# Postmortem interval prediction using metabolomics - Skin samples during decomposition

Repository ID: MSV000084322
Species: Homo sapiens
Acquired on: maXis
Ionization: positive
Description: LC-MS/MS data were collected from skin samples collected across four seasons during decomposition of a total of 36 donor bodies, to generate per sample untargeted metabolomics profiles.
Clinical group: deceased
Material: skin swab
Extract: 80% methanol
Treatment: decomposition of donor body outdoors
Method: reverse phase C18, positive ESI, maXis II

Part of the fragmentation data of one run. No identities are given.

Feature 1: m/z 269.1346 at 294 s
Abundant [50-100%]: 269.1360 | Less abundant [10-50%]: 95.0804 107.0869 234.0456 245.0400 105.0076 251.1861 211.0903 252.1991 174.1430 251.1591 | Low abundance [0-10%]: 249.1651 157.0845 233.1444 128.9814 105.0231 246.1762 250.2011

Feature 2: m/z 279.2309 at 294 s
Abundant [50-100%]: 121.0966 123.1151 135.1148 163.1115 187.1454 183.1035 261.2012 97.0275 194.1474 263.2292 180.1056 97.0966 133.0547 109.0937 | Less abundant [10-50%]: 233.0685 251.1664 165.1303 167.0331

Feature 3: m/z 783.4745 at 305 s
Abundant [50-100%]: 783.4718 781.3263 | Less abundant [10-50%]: 721.2977 781.2319 339.1984 367.2314 | Low abundance [0-10%]: 280.1786 353.2229 195.1140 91.0565 339.1751 457.2728 355.1321 661.2783 279.1742 351.2344 211.1207 294.2204

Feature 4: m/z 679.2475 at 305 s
Abundant [50-100%]: 365.1363 | Less abundant [10-50%]: 337.1036 366.1405 338.1049 | Low abundance [0-10%]: 366.1019 677.3019 335.2234 677.3394 131.0692 337.0508 243.0926 364.9744 597.9315 677.4080 193.1193 285.0573 351.1623 369.1472

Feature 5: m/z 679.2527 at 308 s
Abundant [50-100%]: 365.1366 | Less abundant [10-50%]: 337.1055 335.2194 366.1358 338.1075 | Low abundance [0-10%]: 677.4009 335.1811 337.2269 367.2449 349.2025 368.2598 367.1537 353.2289 333.2046 369.2188 259.0713 237.1071 365.2058

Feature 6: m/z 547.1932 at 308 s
Abundant [50-100%]: 337.1035 | Less abundant [10-50%]: 233.0648 338.0986 335.2181 | Low abundance [0-10%]: 261.1108 215.1412 545.3377 234.0848 339.1124 275.1881 337.2008 89.0657 371.1816 259.1394 228.0827 249.1463 351.1124 337.2494

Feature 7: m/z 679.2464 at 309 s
Abundant [50-100%]: 365.1388 337.1052 | Less abundant [10-50%]: 366.1437 366.1160 | Low abundance [0-10%]: 338.1136 367.2441 335.2251 367.1464 338.0867 337.0439 243.0905 367.2163 337.2310 367.1757 242.1528 563.2766 297.2418 239.1320

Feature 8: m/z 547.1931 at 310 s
Abundant [50-100%]: 337.1030 | Less abundant [10-50%]: 338.1038 545.3226 233.0783 | Low abundance [0-10%]: 335.2129 189.1364 509.3547 529.3200 545.3618 206.0563 109.0963 536.3695 290.0923 544.3180 335.1111 365.1587 333.1480 289.1972

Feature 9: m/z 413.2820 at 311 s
Abundant [50-100%]: 413.2768 119.0874 | Less abundant [10-50%]: 411.2709 177.0921 148.0546 393.3125 137.0985 95.0872 212.1309 128.9556 177.1637 215.1278 243.2112 351.1916 348.3130 169.0122 172.1065 193.0431

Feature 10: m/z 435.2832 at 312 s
Abundant [50-100%]: 435.2833 | Less abundant [10-50%]: 417.2674 | Low abundance [0-10%]: 121.0374 418.2691 417.2252 279.2211 417.1474 120.0881 198.1922 122.0388 420.2958 105.0371 279.2409 135.1176 272.0928 140.1042 281.1476 433.1940

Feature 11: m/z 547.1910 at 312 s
Abundant [50-100%]: 337.0988 | Less abundant [10-50%]: 338.1090 347.1752 233.0793 545.3013 | Low abundance [0-10%]: 119.0862 261.1163 339.1224 337.0508 227.1233 348.1750 181.0905 279.1516 287.0970 256.1167 453.9516 81.0343 130.0807

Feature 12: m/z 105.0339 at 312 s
Abundant [50-100%]: 105.0345 | Less abundant [10-50%]: 105.0761

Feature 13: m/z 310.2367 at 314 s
Abundant [50-100%]: 295.2278 153.0390 249.0897 245.1845 | Less abundant [10-50%]: 243.1003 263.1714 264.1920 121.1068 291.2047 293.1921 177.1128 174.1298 277.2358 274.1850 143.0656 95.0447 195.1082 249.1804

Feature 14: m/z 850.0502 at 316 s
Abundant [50-100%]: 807.9994 850.0568 | Less abundant [10-50%]: 809.0144 675.9910 675.9445 | Low abundance [0-10%]: 184.0707 561.9828 91.0529 583.9821 809.9727 543.9644 236.1393 236.9612 265.1630 431.9475 541.9455 787.3495 347.0768

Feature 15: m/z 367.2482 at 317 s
Abundant [50-100%]: 365.1346 | Less abundant [10-50%]: 365.2189 293.2149 | Low abundance [0-10%]: 180.9877 211.0923 275.2080 147.0858 253.0992 255.0656 149.0578 95.0844 177.1074 109.1072 98.9843 115.1248 165.1270 173.1501 312.1242

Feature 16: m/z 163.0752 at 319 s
Abundant [50-100%]: 163.0733 | Less abundant [10-50%]: 105.0330 | Low abundance [0-10%]: 106.0377 84.9566 145.1003

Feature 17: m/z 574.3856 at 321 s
Abundant [50-100%]: 574.3897 | Less abundant [10-50%]: 337.1042 | Low abundance [0-10%]: 365.1358 261.1139 338.1121 337.0748 217.1013 366.1366 233.0784 262.1091 197.1295 189.1091 335.2061 218.1047 572.3366 332.2546 245.1314 226.2267

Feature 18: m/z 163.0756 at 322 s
Abundant [50-100%]: 163.0783 | Less abundant [10-50%]: 105.0339 105.0002

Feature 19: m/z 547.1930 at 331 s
Abundant [50-100%]: 337.1035 | Less abundant [10-50%]: 338.1052 233.0795 | Low abundance [0-10%]: 545.3247 234.0806 383.2439 339.1089 168.1129 233.0437 114.0518 195.0199 239.1202 286.2080 178.1242 393.2263

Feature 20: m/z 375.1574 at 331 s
Abundant [50-100%]: 149.0577 | Less abundant [10-50%]: 227.2107 226.2181 150.0599 194.1238 280.2287 163.0747 127.0886 | Low abundance [0-10%]: 97.0961 226.1913 217.0828 173.1365 91.0569 95.0817 105.0359 121.0365 227.1237 212.2065

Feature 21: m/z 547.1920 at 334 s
Abundant [50-100%]: 337.1033 | Less abundant [10-50%]: 338.1067 233.0767 | Low abundance [0-10%]: 545.3369 261.1034 339.1150 293.1984 545.1821 169.1055 262.1036 227.1962 184.0741 324.1704 544.3420 217.1509 253.0890 157.1091

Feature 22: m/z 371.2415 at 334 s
Abundant [50-100%]: 371.2367 | Less abundant [10-50%]: 149.0346 149.0650 135.0383 117.0235 183.1214 369.2346 105.0371 125.0994 139.0998 179.0807 127.1145 369.1562 93.0687 369.1209 309.9965 311.1524 284.1294

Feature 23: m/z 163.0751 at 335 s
Abundant [50-100%]: 163.0723 105.0348 | Less abundant [10-50%]: 106.9056 | Low abundance [0-10%]: 105.0143 145.0707

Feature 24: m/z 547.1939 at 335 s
Abundant [50-100%]: 337.1038 | Less abundant [10-50%]: 338.1162 233.0834 | Low abundance [0-10%]: 233.0572 545.3535 545.3246 275.1346 234.0776 347.1407 209.0654 167.1121 188.1582 227.1742 193.0826 377.2196 339.1190 297.2296 215.1771

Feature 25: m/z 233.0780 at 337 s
Abundant [50-100%]: 233.0788 | Low abundance [0-10%]: 175.0243 224.9806 217.1949 217.2432

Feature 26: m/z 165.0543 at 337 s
Abundant [50-100%]: 165.0561 | Less abundant [10-50%]: 105.0279 105.2775

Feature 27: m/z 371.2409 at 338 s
Abundant [50-100%]: 371.2411 | Less abundant [10-50%]: 199.1713 293.2072 133.0814 | Low abundance [0-10%]: 135.1135 259.1939 126.0590 181.0372 196.0809 229.9320 178.9970 267.0491 123.1189 179.1327 269.1801 164.0932 277.1091 279.2224

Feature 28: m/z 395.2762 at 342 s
Abundant [50-100%]: 395.2762 | Less abundant [10-50%]: 357.2696 | Low abundance [0-10%]: 393.2196 245.0703 393.2610 241.1422 147.0632 337.1037 177.1024 303.2117 303.2408 83.0638 235.0931 347.1386 309.1588 226.2155 275.9314 338.0819

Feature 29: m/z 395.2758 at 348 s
Abundant [50-100%]: 395.2740 | Less abundant [10-50%]: 303.2268 | Low abundance [0-10%]: 176.1295 393.2835 133.1026 100.0812 303.1774 349.1526 177.0853 291.0898 203.1019 285.0144 393.2489 99.0368 109.0705 245.2217 83.0622 368.1807

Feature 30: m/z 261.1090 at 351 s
Abundant [50-100%]: 261.1079 | Low abundance [0-10%]: 245.2254 107.0875 165.1620 181.1521 105.0746 95.0828 109.1011 209.1334 155.1490 243.1586 137.1252 187.1390 221.9974 165.1469 123.1092 217.1878 121.1054
